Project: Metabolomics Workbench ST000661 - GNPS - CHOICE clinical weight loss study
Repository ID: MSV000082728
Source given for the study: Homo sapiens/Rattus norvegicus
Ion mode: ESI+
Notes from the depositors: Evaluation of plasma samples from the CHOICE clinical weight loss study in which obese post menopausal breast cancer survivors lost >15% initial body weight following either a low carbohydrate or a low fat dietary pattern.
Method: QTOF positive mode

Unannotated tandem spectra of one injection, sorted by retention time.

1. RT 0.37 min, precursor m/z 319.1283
vs (over 50%): 319.1313
s (15 to 50%): 96.9223 / 203.0563 / 236.8848 / 255.1100 / 302.1012
m (4 to 15%): 82.9512 / 186.0896 / 256.0919 / 301.1215

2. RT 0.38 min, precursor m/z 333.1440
vs (over 50%): 333.1416
s (15 to 50%): 255.1113 / 283.1119 / 301.1176
m (4 to 15%): 227.1152 / 241.0973 / 273.1197 / 274.9600 / 297.1172 / 315.1376

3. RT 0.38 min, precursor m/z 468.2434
vs (over 50%): 468.2408
s (15 to 50%): 139.9155 / 140.0700 / 217.1242 / 244.9539 / 245.9518 / 303.9248 / 408.0070 / 433.2104
m (4 to 15%): 302.9409

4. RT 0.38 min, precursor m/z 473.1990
vs (over 50%): 473.1960
m (4 to 15%): 112.8968 / 136.9404 / 150.9789 / 292.8772 / 330.9532 / 361.0659 / 390.9715
w (up to 4%): 309.1038 / 363.0597

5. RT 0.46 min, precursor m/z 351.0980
vs (over 50%): 351.0979
s (15 to 50%): 252.9194
m (4 to 15%): 136.9413 / 176.8745 / 253.0946 / 268.9373 / 269.0271 / 269.0426 / 306.9244
w (up to 4%): 143.9827

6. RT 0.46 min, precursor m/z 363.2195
vs (over 50%): 346.0110 / 363.2191
s (15 to 50%): 136.9764 / 166.9548 / 302.0173
m (4 to 15%): 136.9433 / 138.9772 / 182.9618 / 265.0512 / 318.9511

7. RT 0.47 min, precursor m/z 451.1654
vs (over 50%): 270.9466 / 352.9490
s (15 to 50%): 352.8885 / 390.9865 / 434.2115
m (4 to 15%): 175.0156 / 369.0827 / 390.9610 / 395.0956 / 433.1518

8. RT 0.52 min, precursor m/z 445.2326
vs (over 50%): 445.2308
s (15 to 50%): 59.0641
m (4 to 15%): 384.9803
w (up to 4%): 195.0311 / 217.0160 / 232.9872 / 271.2063 / 363.1846 / 409.2288 / 426.9474

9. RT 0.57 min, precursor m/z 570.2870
vs (over 50%): 195.0360 / 570.2869
m (4 to 15%): 116.9685
w (up to 4%): 134.9785 / 152.9885 / 376.2583

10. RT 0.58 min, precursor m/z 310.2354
vs (over 50%): 250.1769 / 310.2374
m (4 to 15%): 292.2213 / 293.1781

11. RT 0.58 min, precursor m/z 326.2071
vs (over 50%): 326.2073
m (4 to 15%): 59.0632 / 59.0717 / 253.1096 / 266.1429
w (up to 4%): 79.0608 / 225.1106 / 291.1973 / 309.2093

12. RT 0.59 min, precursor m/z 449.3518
vs (over 50%): 376.2611
s (15 to 50%): 74.0994 / 195.0349 / 393.0811 / 431.3179
m (4 to 15%): 74.1088 / 312.1743 / 368.9928 / 377.2624 / 413.2693

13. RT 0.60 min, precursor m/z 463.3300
vs (over 50%): 376.2596 / 463.3304
s (15 to 50%): 444.9894
m (4 to 15%): 88.0775 / 195.0362 / 251.1882 / 287.1973 / 446.1179
w (up to 4%): 253.9692 / 409.2972

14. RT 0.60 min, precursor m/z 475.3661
vs (over 50%): 376.2561 / 475.3625
s (15 to 50%): 415.2085
m (4 to 15%): 100.1121 / 302.1842 / 414.2205 / 434.1689 / 457.3387
w (up to 4%): 379.3091 / 416.2067

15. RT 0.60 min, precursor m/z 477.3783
vs (over 50%): 477.3786
s (15 to 50%): 102.1294 / 376.2569
m (4 to 15%): 195.0354 / 377.2665 / 378.2617
w (up to 4%): 59.0655 / 60.0890 / 101.0699

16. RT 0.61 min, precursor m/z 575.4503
vs (over 50%): 575.4514
s (15 to 50%): 142.1592 / 200.1992 / 376.2550
w (up to 4%): 200.1463 / 302.1828 / 341.1128 / 381.2732 / 387.7470 / 530.1987

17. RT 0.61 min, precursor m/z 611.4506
vs (over 50%): 376.2605 / 611.4490
s (15 to 50%): 219.1734
w (up to 4%): 195.0370 / 236.1378 / 236.1686 / 398.2379 / 398.2726 / 422.9996 / 553.2079

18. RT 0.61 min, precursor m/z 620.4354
vs (over 50%): 245.1869 / 620.4311
m (4 to 15%): 89.0368 / 142.1225 / 195.0357 / 244.2231 / 245.1602

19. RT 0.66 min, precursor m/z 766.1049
vs (over 50%): 303.1928 / 377.2609 / 766.1069
s (15 to 50%): 209.1394 / 275.1771 / 276.1781 / 293.2085 / 677.9490 / 705.9363 / 730.1512

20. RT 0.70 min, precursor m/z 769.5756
vs (over 50%): 376.2589 / 377.2620 / 393.2855 / 394.2883
s (15 to 50%): 752.5126
w (up to 4%): 376.0716

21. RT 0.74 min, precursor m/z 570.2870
vs (over 50%): 195.0359 / 570.2860
m (4 to 15%): 116.9683
w (up to 4%): 134.9784 / 152.9884 / 376.2591

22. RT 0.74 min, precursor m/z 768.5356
vs (over 50%): 376.2589 / 393.2848
s (15 to 50%): 768.5351
m (4 to 15%): 751.5049
w (up to 4%): 392.2518

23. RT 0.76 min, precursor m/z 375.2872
vs (over 50%): 85.0413 / 375.2891
s (15 to 50%): 185.1282 / 232.9856 / 293.0017 / 314.9881 / 334.1421
m (4 to 15%): 120.0553 / 250.9906 / 357.2738

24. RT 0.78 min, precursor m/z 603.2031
vs (over 50%): 409.1740
s (15 to 50%): 603.2101
m (4 to 15%): 217.0173
w (up to 4%): 195.0390 / 500.0137 / 524.9891 / 543.0770 / 584.9845 / 585.3154 / 601.2420

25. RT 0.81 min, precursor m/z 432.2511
vs (over 50%): 98.9848 / 208.9498 / 321.9243 / 331.1285 / 387.1924 / 391.1649 / 432.2527
s (15 to 50%): 237.0824 / 238.0853 / 319.9263

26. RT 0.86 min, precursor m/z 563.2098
vs (over 50%): 195.0353
s (15 to 50%): 116.9669 / 563.2057
m (4 to 15%): 59.0636 / 368.0073 / 369.0458 / 371.0511
w (up to 4%): 134.9793

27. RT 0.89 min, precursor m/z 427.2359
vs (over 50%): 232.9919 / 427.2393
m (4 to 15%): 59.0608 / 59.0689 / 59.0773
w (up to 4%): 119.0829

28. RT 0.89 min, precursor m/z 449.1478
vs (over 50%): 393.0851 / 449.1501
s (15 to 50%): 337.0211 / 431.8894
m (4 to 15%): 98.9852 / 163.0147 / 208.9527 / 209.9553 / 255.0049 / 319.9207

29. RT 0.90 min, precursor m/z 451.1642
vs (over 50%): 451.1638
s (15 to 50%): 331.1310 / 387.1931 / 395.1045
m (4 to 15%): 165.0296 / 175.0146 / 275.0656 / 377.0899 / 433.1580 / 433.8893

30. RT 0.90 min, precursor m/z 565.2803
vs (over 50%): 371.0541
s (15 to 50%): 195.0353 / 565.2791
m (4 to 15%): 59.0641 / 116.9685 / 310.9975 / 329.0054 / 509.2161
w (up to 4%): 268.9485 / 353.0465

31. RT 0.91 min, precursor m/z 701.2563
vs (over 50%): 195.0354 / 701.2536
m (4 to 15%): 116.9682 / 451.1628 / 645.1868
w (up to 4%): 134.9780 / 152.9876 / 395.1004 / 507.3730 / 645.2178

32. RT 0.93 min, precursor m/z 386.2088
vs (over 50%): 313.1228 / 369.1821
s (15 to 50%): 257.0608
m (4 to 15%): 227.0447 / 369.2177
w (up to 4%): 83.0516 / 175.0127

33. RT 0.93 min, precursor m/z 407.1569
vs (over 50%): 295.0265 / 351.0954 / 407.1538
s (15 to 50%): 195.0366 / 347.0252
m (4 to 15%): 116.9777 / 175.0152 / 295.0421
w (up to 4%): 55.0576

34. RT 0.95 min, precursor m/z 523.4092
vs (over 50%): 450.1521
s (15 to 50%): 393.0882 / 394.0911
m (4 to 15%): 59.0641 / 337.0241 / 338.0256 / 355.2177 / 449.1448 / 505.3206 / 506.2145

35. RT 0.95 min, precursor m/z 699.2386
vs (over 50%): 195.0347
s (15 to 50%): 699.2385
m (4 to 15%): 116.9683 / 451.1584
w (up to 4%): 134.9757 / 193.0193 / 505.3484

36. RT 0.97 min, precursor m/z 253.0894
vs (over 50%): 116.9686 / 195.0357
s (15 to 50%): 59.0646
m (4 to 15%): 253.0879
w (up to 4%): 88.9398 / 114.9522 / 116.8634 / 134.9794 / 152.9909

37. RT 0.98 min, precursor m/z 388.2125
vs (over 50%): 315.1338 / 371.1983 / 388.2082
s (15 to 50%): 163.0743 / 175.0154 / 315.1809
m (4 to 15%): 195.0345 / 231.0872 / 286.9845
w (up to 4%): 343.1458

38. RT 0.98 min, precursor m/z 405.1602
vs (over 50%): 349.0949 / 405.1604
s (15 to 50%): 175.0182 / 195.0355 / 293.0331
m (4 to 15%): 116.9684 / 227.0479 / 257.0050 / 302.9544
w (up to 4%): 83.0515

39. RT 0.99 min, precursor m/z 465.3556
vs (over 50%): 349.1013 / 405.1580 / 429.3367 / 447.3395 / 465.3499
s (15 to 50%): 59.0631 / 195.0374 / 293.0335 / 405.1833 / 411.3397

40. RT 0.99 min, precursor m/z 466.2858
vs (over 50%): 272.2583
s (15 to 50%): 337.0235 / 393.0873 / 449.1476
m (4 to 15%): 350.1007 / 406.1656 / 449.1733 / 466.2800
w (up to 4%): 100.0773 / 405.9461

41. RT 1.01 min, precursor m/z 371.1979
vs (over 50%): 116.9692 / 195.0367 / 315.1350 / 371.1968
s (15 to 50%): 175.0156 / 329.0050
m (4 to 15%): 118.9850 / 184.8549 / 259.0687 / 310.9938

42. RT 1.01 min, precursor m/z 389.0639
vs (over 50%): 195.0361
s (15 to 50%): 116.9686 / 371.0544
m (4 to 15%): 389.0648
w (up to 4%): 134.9781 / 152.9888 / 329.0075

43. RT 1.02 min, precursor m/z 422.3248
vs (over 50%): 422.3264
s (15 to 50%): 349.0973 / 405.1599
m (4 to 15%): 85.0286 / 175.0143 / 293.0310 / 405.1985
w (up to 4%): 195.0387 / 340.2279 / 404.2839

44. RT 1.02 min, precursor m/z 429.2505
vs (over 50%): 429.2483
s (15 to 50%): 59.0633 / 116.9688 / 195.0348 / 235.0693 / 371.0517
m (4 to 15%): 59.0767 / 116.9758 / 193.1196 / 329.0119

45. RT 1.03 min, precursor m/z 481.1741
vs (over 50%): 425.1137 / 481.1717
s (15 to 50%): 195.0415 / 313.1183
m (4 to 15%): 113.0014 / 165.0348 / 195.0607 / 369.1800
w (up to 4%): 83.0519 / 113.0156

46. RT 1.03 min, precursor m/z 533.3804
vs (over 50%): 533.3776
s (15 to 50%): 195.0349 / 337.2303
m (4 to 15%): 116.9665 / 388.2573 / 477.1794 / 492.3122 / 497.3658
w (up to 4%): 479.3441

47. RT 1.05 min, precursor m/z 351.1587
vs (over 50%): 277.0850
s (15 to 50%): 193.0633 / 233.0577 / 351.1562
m (4 to 15%): 165.0655 / 203.0765 / 231.0864 / 249.1746 / 259.0754 / 295.1006

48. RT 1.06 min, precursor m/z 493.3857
vs (over 50%): 195.0360
s (15 to 50%): 260.9904 / 433.3183 / 475.3777
m (4 to 15%): 116.9687 / 195.0572 / 299.2049

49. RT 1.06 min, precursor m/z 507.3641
vs (over 50%): 507.3606
s (15 to 50%): 195.0328 / 339.2527
w (up to 4%): 116.9697 / 377.0834

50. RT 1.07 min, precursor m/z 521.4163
vs (over 50%): 521.4216
s (15 to 50%): 504.2433
m (4 to 15%): 105.1097 / 121.1039 / 195.0385 / 359.3002 / 485.3948

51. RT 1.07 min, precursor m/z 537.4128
vs (over 50%): 195.0371
s (15 to 50%): 116.9695 / 343.2154 / 477.2928 / 502.4033 / 519.3882 / 519.4171 / 519.4396 / 537.4080
m (4 to 15%): 387.2962

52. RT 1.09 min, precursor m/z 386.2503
vs (over 50%): 85.0314 / 281.1716 / 313.1186 / 323.2206
s (15 to 50%): 165.0947 / 179.1076 / 223.0941 / 309.1710 / 351.2126 / 369.2276

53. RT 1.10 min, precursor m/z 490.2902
vs (over 50%): 490.2867
s (15 to 50%): 431.2160
m (4 to 15%): 104.1086 / 184.0784 / 195.0364 / 285.2405 / 429.9845
w (up to 4%): 146.9762

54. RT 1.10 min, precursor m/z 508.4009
vs (over 50%): 473.3586
s (15 to 50%): 195.0345 / 317.2469 / 437.3503 / 491.3835
m (4 to 15%): 196.0357 / 272.2577 / 403.3549 / 430.3415 / 455.3578

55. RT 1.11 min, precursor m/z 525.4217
vs (over 50%): 525.4227
s (15 to 50%): 59.0654 / 452.1693 / 465.2878 / 489.3480 / 523.6547
m (4 to 15%): 177.0962 / 355.2129 / 391.1575 / 396.1070

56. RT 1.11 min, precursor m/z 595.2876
vs (over 50%): 401.1923 / 595.2870
s (15 to 50%): 539.0959
m (4 to 15%): 59.0635 / 195.0396 / 279.1138 / 317.1175 / 335.1726 / 335.1981 / 535.1169

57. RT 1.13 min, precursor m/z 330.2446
vs (over 50%): 149.0222 / 313.1470 / 313.2245 / 330.2495
s (15 to 50%): 91.0527 / 133.1049 / 147.1115 / 193.1988 / 217.1901 / 267.1838

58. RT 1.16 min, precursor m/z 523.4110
vs (over 50%): 59.0642 / 185.0745 / 443.3461 / 463.1984 / 505.3245
s (15 to 50%): 184.0728 / 195.0390 / 445.2082 / 487.4210 / 523.4056

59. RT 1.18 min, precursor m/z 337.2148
vs (over 50%): 59.0638
s (15 to 50%): 59.0779 / 214.9509 / 279.0902 / 319.2913 / 337.2165
m (4 to 15%): 143.1214 / 216.9485 / 224.1452 / 277.0199

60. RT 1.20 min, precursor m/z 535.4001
vs (over 50%): 535.3963
s (15 to 50%): 184.0730 / 184.0868 / 499.3842 / 517.3934
m (4 to 15%): 256.9619 / 273.2335 / 383.3212 / 475.2436 / 476.2393

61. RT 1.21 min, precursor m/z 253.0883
vs (over 50%): 116.9685 / 195.0360
s (15 to 50%): 59.0639
m (4 to 15%): 114.9533 / 134.9794 / 253.0913
w (up to 4%): 59.0876 / 88.9382 / 152.9914

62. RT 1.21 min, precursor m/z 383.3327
vs (over 50%): 383.3320
m (4 to 15%): 219.2059 / 301.1448
w (up to 4%): 79.0574 / 81.0769 / 199.1498 / 301.1331 / 347.2755

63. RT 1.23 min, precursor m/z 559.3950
vs (over 50%): 559.3954
m (4 to 15%): 500.2226
w (up to 4%): 162.9564 / 338.2781 / 444.1991 / 499.2366 / 500.2466 / 503.2715 / 541.3575 / 541.3974

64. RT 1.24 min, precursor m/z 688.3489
vs (over 50%): 494.3247
s (15 to 50%): 688.3506
m (4 to 15%): 184.0714 / 476.3122 / 585.1871
w (up to 4%): 104.1093 / 492.7861 / 585.1620 / 628.2894 / 686.1235

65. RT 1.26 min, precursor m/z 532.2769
vs (over 50%): 532.2772
s (15 to 50%): 473.2013
m (4 to 15%): 104.1069 / 338.1787 / 529.5544
w (up to 4%): 473.2326

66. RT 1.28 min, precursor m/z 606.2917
vs (over 50%): 606.2921
s (15 to 50%): 547.2274
m (4 to 15%): 104.1083
w (up to 4%): 288.2455 / 367.2072 / 412.0403 / 496.2034 / 550.2512 / 550.2651

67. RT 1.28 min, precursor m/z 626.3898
vs (over 50%): 568.3379
m (4 to 15%): 184.0747 / 626.3879
w (up to 4%): 104.1085 / 258.1089 / 503.1827 / 505.1924 / 550.3253 / 550.3397 / 566.3199

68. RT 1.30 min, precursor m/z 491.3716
vs (over 50%): 455.3587 / 473.3583 / 491.3706
s (15 to 50%): 147.1189 / 184.0693 / 195.0405 / 215.1843 / 391.2798
m (4 to 15%): 199.1497 / 231.2150

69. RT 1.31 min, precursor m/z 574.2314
vs (over 50%): 574.2316
s (15 to 50%): 176.0107 / 368.0661
m (4 to 15%): 135.0189 / 184.0725 / 204.0408
w (up to 4%): 147.0813 / 228.0439 / 304.0934 / 368.0941

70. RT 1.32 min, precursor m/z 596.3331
vs (over 50%): 184.0724 / 596.3319
m (4 to 15%): 594.4506
w (up to 4%): 86.0955 / 104.1071 / 125.0048 / 244.0320 / 268.0927 / 537.2494

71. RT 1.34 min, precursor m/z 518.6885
vs (over 50%): 104.1045 / 500.3766 / 500.3986
s (15 to 50%): 184.0729

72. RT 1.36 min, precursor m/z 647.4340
vs (over 50%): 647.4377
m (4 to 15%): 104.1080 / 550.3126
w (up to 4%): 337.2806 / 542.3336 / 558.2837 / 586.1894

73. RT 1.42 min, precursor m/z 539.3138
vs (over 50%): 539.3128
m (4 to 15%): 104.1084 / 319.1939 / 455.1855 / 502.3288 / 509.7760
w (up to 4%): 337.2740 / 371.0552 / 502.2602 / 521.4178

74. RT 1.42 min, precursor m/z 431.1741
vs (over 50%): 431.1740
s (15 to 50%): 195.0347 / 237.0837 / 375.1128
m (4 to 15%): 116.9699 / 223.0541 / 319.0534
w (up to 4%): 271.2043 / 279.1166 / 335.1816

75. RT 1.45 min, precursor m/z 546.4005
vs (over 50%): 184.0730 / 546.3950
s (15 to 50%): 529.3741
m (4 to 15%): 104.1081 / 291.2323 / 403.2318 / 528.3423
w (up to 4%): 133.0848 / 185.0758 / 247.2047

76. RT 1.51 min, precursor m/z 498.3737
vs (over 50%): 184.0733 / 185.0762
s (15 to 50%): 186.0773
m (4 to 15%): 86.0988 / 124.9994 / 480.3359
w (up to 4%): 127.0058 / 167.0717 / 315.2765 / 496.7634

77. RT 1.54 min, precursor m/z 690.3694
vs (over 50%): 496.3384
s (15 to 50%): 184.0731 / 690.3686
w (up to 4%): 478.3292 / 494.7833

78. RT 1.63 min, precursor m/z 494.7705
vs (over 50%): 184.0725 / 476.3746
s (15 to 50%): 300.2820

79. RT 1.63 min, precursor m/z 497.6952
vs (over 50%): 184.0737
s (15 to 50%): 104.1087 / 185.0767 / 479.3321
m (4 to 15%): 86.0987 / 105.1118 / 125.0004 / 314.2768 / 495.7705
w (up to 4%): 166.0629

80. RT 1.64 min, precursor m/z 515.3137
vs (over 50%): 515.3130
s (15 to 50%): 104.1079
m (4 to 15%): 313.2733 / 431.1860 / 478.3293 / 485.7812
w (up to 4%): 162.9465 / 419.2637 / 475.2217 / 478.2602

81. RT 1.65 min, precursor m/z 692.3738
vs (over 50%): 498.3458
s (15 to 50%): 497.3447 / 692.3749
m (4 to 15%): 184.0731 / 496.3390 / 589.1791
w (up to 4%): 185.0782 / 186.0760 / 479.3356 / 480.3438

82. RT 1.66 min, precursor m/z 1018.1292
vs (over 50%): 1018.1334
m (4 to 15%): 184.0730 / 459.2468 / 496.3357 / 518.3161 / 522.3538 / 1013.6432
w (up to 4%): 104.1083 / 478.3275 / 1013.6843

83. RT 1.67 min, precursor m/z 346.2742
vs (over 50%): 346.2791
s (15 to 50%): 194.0275 / 284.0227 / 302.0298
m (4 to 15%): 113.1058 / 115.1257 / 212.0333 / 214.0497 / 258.0648
w (up to 4%): 171.0305

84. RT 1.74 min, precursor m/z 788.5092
vs (over 50%): 788.5101
m (4 to 15%): 534.2855 / 594.3784 / 728.3154
w (up to 4%): 104.1074 / 184.0741 / 478.2578 / 639.2339 / 730.4681 / 786.0030

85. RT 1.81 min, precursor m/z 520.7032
vs (over 50%): 184.0732 / 502.3250
m (4 to 15%): 104.1071 / 125.0022 / 404.3644 / 460.2516 / 461.2537 / 466.3712 / 502.3377
w (up to 4%): 133.0858

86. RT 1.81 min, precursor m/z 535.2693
vs (over 50%): 535.2692
s (15 to 50%): 59.0653
m (4 to 15%): 59.0744
w (up to 4%): 183.0379

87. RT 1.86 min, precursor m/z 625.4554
vs (over 50%): 625.4528
m (4 to 15%): 104.1082 / 184.0730
w (up to 4%): 185.0785 / 237.0871 / 431.3090 / 528.3147 / 565.2914 / 584.2638 / 623.4173

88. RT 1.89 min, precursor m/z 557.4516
vs (over 50%): 557.4536
s (15 to 50%): 497.2572 / 522.4289
m (4 to 15%): 195.0340 / 301.2086 / 335.2253 / 441.1678 / 449.3663 / 497.2401 / 499.2487

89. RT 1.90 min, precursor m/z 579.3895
vs (over 50%): 579.3956
s (15 to 50%): 59.0641 / 355.2160
m (4 to 15%): 337.2055 / 561.3770
w (up to 4%): 373.2228 / 391.0241 / 458.2089 / 519.2325 / 549.1547

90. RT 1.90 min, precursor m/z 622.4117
vs (over 50%): 622.4113
s (15 to 50%): 184.0729
w (up to 4%): 125.0011 / 439.2832 / 496.3446 / 563.2670 / 566.2242 / 604.0481 / 620.3784 / 620.4854

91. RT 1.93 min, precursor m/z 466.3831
vs (over 50%): 403.3579 / 413.3414 / 431.3506 / 466.3839
s (15 to 50%): 83.0854 / 224.1797 / 259.0127 / 389.3492 / 431.3665 / 449.3596

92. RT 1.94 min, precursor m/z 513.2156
vs (over 50%): 457.1527 / 513.2190
s (15 to 50%): 232.9833
m (4 to 15%): 319.1974
w (up to 4%): 146.8742 / 148.8890 / 250.9923 / 455.7164

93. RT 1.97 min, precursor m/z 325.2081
vs (over 50%): 325.2086
s (15 to 50%): 223.1076
m (4 to 15%): 118.9191 / 184.0691 / 242.1136
w (up to 4%): 57.0757 / 309.2184

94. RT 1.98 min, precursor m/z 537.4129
vs (over 50%): 473.2593 / 477.1853
s (15 to 50%): 436.1717 / 495.1871 / 519.4050 / 537.4118
m (4 to 15%): 327.2810 / 436.1980 / 477.2129 / 495.2261

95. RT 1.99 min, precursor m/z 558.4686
vs (over 50%): 281.2476 / 523.4333
s (15 to 50%): 245.2280 / 263.2438 / 299.2596 / 317.2660 / 417.2996 / 505.4212 / 540.3242 / 541.4458

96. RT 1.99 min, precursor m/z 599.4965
vs (over 50%): 319.1940
m (4 to 15%): 59.0645 / 104.1074 / 219.1776 / 364.1869 / 581.2393 / 581.3964
w (up to 4%): 59.0738 / 255.2412 / 473.2704

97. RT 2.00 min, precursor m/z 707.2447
vs (over 50%): 457.1508 / 707.2467
s (15 to 50%): 427.0105 / 513.2153
m (4 to 15%): 217.0204 / 324.9070 / 604.1926
w (up to 4%): 511.3586 / 513.2455 / 674.2900

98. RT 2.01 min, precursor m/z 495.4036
vs (over 50%): 459.3880 / 477.3904 / 495.4035
s (15 to 50%): 431.3835 / 435.1683 / 441.3659 / 441.3865 / 477.1748
m (4 to 15%): 317.2399 / 375.3624

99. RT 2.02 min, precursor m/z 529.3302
vs (over 50%): 529.3279
m (4 to 15%): 104.1099 / 327.2870 / 433.1978 / 445.1955 / 473.1218 / 492.2734 / 492.3382 / 492.3610 / 499.7971

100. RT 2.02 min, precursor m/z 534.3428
vs (over 50%): 534.3422
s (15 to 50%): 475.2688
m (4 to 15%): 104.1094 / 474.2643
w (up to 4%): 105.1141 / 195.0389 / 327.2825 / 328.2932 / 329.2939 / 431.2492
